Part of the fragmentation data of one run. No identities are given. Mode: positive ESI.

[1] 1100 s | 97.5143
HIGH [above 40% of base peak] at m/z 56.9425, 56.9650, 72.9371.
MID [10-40%] at m/z 55.9347, 90.9475.
LOW [below 10%] at m/z 70.0652, 74.9528, 74.9975, 86.0062, 95.0115.

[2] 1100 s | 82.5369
HIGH [above 40% of base peak] at m/z 71.0291, 80.0342.
MID [10-40%] at m/z 55.0545, 58.9980.
LOW [below 10%] at m/z 56.9650, 59.9984, 60.0217, 62.0237, 77.0083, 77.9350.

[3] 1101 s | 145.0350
HIGH [above 40% of base peak] at m/z 121.9660, 122.0190.
MID [10-40%] at m/z 99.0439.
LOW [below 10%] at m/z 62.9292, 71.0492, 97.0076, 103.9551, 104.0080, 127.0387, 145.0352.

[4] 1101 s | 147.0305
HIGH [above 40% of base peak] at m/z 123.9642, 124.0148.
MID [10-40%] at m/z 128.9505, 142.0253.
LOW [below 10%] at m/z 55.9346, 64.9274, 88.9682, 97.0071, 122.0192, 147.0309.

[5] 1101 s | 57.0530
HIGH [above 40% of base peak] at m/z 57.0531.
LOW [below 10%] at m/z 53.0025.

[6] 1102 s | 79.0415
HIGH [above 40% of base peak] at m/z 53.0025, 79.0416.
MID [10-40%] at m/z 55.0181, 56.9650.
LOW [below 10%] at m/z 52.0311, 53.9977, 54.0102, 67.5099, 71.0126, 76.5151.

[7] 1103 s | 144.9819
HIGH [above 40% of base peak] at m/z 121.9660, 122.0191.
MID [10-40%] at m/z 99.0439.
LOW [below 10%] at m/z 62.9292, 71.0490, 97.0075, 103.9553, 104.0083, 126.9555, 127.0388.

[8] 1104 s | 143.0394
HIGH [above 40% of base peak] at m/z 120.0234.
MID [10-40%] at m/z 97.0075.
LOW [below 10%] at m/z 72.9370, 73.9376, 102.0127, 113.9631, 114.9660, 118.9674, 119.9675, 132.9769.

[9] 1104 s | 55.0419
HIGH [above 40% of base peak] at m/z 53.0389, 55.0419.
MID [10-40%] at m/z 53.0025.
LOW [below 10%] at m/z 51.0233.

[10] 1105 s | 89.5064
HIGH [above 40% of base peak] at m/z 72.9370, 87.0039.
MID [10-40%] at m/z 55.9346, 72.0807.
LOW [below 10%] at m/z 70.0652, 70.9577, 71.9292, 74.9976, 77.9987, 84.0027.

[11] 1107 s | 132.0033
HIGH [above 40% of base peak] at m/z 72.9371, 90.9476, 113.9635.
MID [10-40%] at m/z 108.9581, 122.0190.
LOW [below 10%] at m/z 88.0041, 90.9031, 97.0093, 98.0070, 99.0031.

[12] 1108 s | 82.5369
HIGH [above 40% of base peak] at m/z 71.0291.
MID [10-40%] at m/z 55.0544, 58.9980, 80.0342.
LOW [below 10%] at m/z 53.0025, 56.9651, 60.0217, 62.0239, 69.0267, 77.0083.

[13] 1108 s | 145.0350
HIGH [above 40% of base peak] at m/z 121.9660, 122.0191.
MID [10-40%] at m/z 99.0439.
LOW [below 10%] at m/z 62.9292, 71.0492, 97.0074, 103.9553, 104.0083, 127.0386, 145.0362.

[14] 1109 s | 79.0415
HIGH [above 40% of base peak] at m/z 53.0025, 79.0415.
MID [10-40%] at m/z 55.0181, 56.9650, 67.5099, 76.5151.
LOW [below 10%] at m/z 51.0232, 52.0311, 64.0183, 71.0127.

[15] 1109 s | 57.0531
HIGH [above 40% of base peak] at m/z 57.0531.
LOW [below 10%] at m/z 53.0026.

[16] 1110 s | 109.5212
HIGH [above 40% of base peak] at m/z 87.0040.
MID [10-40%] at m/z 96.0092.
LOW [below 10%] at m/z 72.9372, 77.9985, 86.0062, 90.9475, 95.0116, 105.0033, 105.0143.

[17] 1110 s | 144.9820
HIGH [above 40% of base peak] at m/z 121.9660, 122.0191.
MID [10-40%] at m/z 99.0440.
LOW [below 10%] at m/z 62.9292, 71.0491, 97.0075, 103.9552, 104.0080, 127.0390, 144.9826.

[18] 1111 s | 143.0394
HIGH [above 40% of base peak] at m/z 120.0235.
MID [10-40%] at m/z 97.0075, 114.9655, 118.9672.
LOW [below 10%] at m/z 56.9425, 72.9371, 73.9374, 90.9475, 119.9677, 132.9768.

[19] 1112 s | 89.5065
HIGH [above 40% of base peak] at m/z 72.9371, 87.0039.
MID [10-40%] at m/z 72.0808.
LOW [below 10%] at m/z 55.9347, 68.9522, 71.9293, 71.9403, 74.9977, 77.9986, 84.0028.

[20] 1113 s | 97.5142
HIGH [above 40% of base peak] at m/z 56.9425, 56.9650, 72.9371.
MID [10-40%] at m/z 55.9347, 90.9476.
LOW [below 10%] at m/z 70.0652, 74.9753, 74.9976, 86.0062, 95.0114.

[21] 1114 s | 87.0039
HIGH [above 40% of base peak] at m/z 72.9371, 87.0039.
MID [10-40%] at m/z 69.0699.
LOW [below 10%] at m/z 55.9345, 59.0493, 71.9401, 72.0443, 73.9375, 74.9975, 77.9985.

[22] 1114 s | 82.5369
HIGH [above 40% of base peak] at m/z 71.0291, 80.0342.
MID [10-40%] at m/z 55.0545, 58.9980.
LOW [below 10%] at m/z 56.9651, 59.9988, 60.0219, 69.0271, 77.0083, 78.0085.

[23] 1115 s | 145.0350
HIGH [above 40% of base peak] at m/z 121.9660, 122.0190.
MID [10-40%] at m/z 99.0439.
LOW [below 10%] at m/z 62.9292, 71.0491, 81.0334, 97.0074, 103.9553, 126.9552, 127.0388.

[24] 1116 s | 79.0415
HIGH [above 40% of base peak] at m/z 53.0025, 56.9650, 79.0416.
MID [10-40%] at m/z 55.0181, 67.5099, 76.5151.
LOW [below 10%] at m/z 50.0154, 52.0311, 58.5048, 74.9375.

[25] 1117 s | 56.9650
HIGH [above 40% of base peak] at m/z 56.9650.
LOW [below 10%] at m/z 53.0025.

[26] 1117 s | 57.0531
HIGH [above 40% of base peak] at m/z 57.0531.
LOW [below 10%] at m/z 53.0025.

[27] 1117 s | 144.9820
HIGH [above 40% of base peak] at m/z 121.9660, 122.0191.
MID [10-40%] at m/z 99.0439.
LOW [below 10%] at m/z 62.9292, 71.0491, 97.0075, 103.9552, 126.9555, 127.0389, 144.9818.

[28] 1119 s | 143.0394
HIGH [above 40% of base peak] at m/z 120.0234.
MID [10-40%] at m/z 97.0075.
LOW [below 10%] at m/z 72.9370, 79.0179, 88.0230, 90.9474, 114.9657, 118.9675, 119.9678, 132.9762.

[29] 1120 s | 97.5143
HIGH [above 40% of base peak] at m/z 56.9425, 56.9650, 72.9371.
MID [10-40%] at m/z 55.9347, 90.9476.
LOW [below 10%] at m/z 69.0336, 70.0652, 74.9528, 74.9976, 86.0063.

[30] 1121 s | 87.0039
HIGH [above 40% of base peak] at m/z 72.9371.
MID [10-40%] at m/z 69.0699, 87.0039.
LOW [below 10%] at m/z 55.9346, 70.0652, 71.9402, 72.0442, 73.9375, 74.9977, 84.0808.

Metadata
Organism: Homo sapiens
Preparation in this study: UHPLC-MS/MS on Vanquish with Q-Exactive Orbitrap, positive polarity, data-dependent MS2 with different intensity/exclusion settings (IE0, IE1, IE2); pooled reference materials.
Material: plasma
Method: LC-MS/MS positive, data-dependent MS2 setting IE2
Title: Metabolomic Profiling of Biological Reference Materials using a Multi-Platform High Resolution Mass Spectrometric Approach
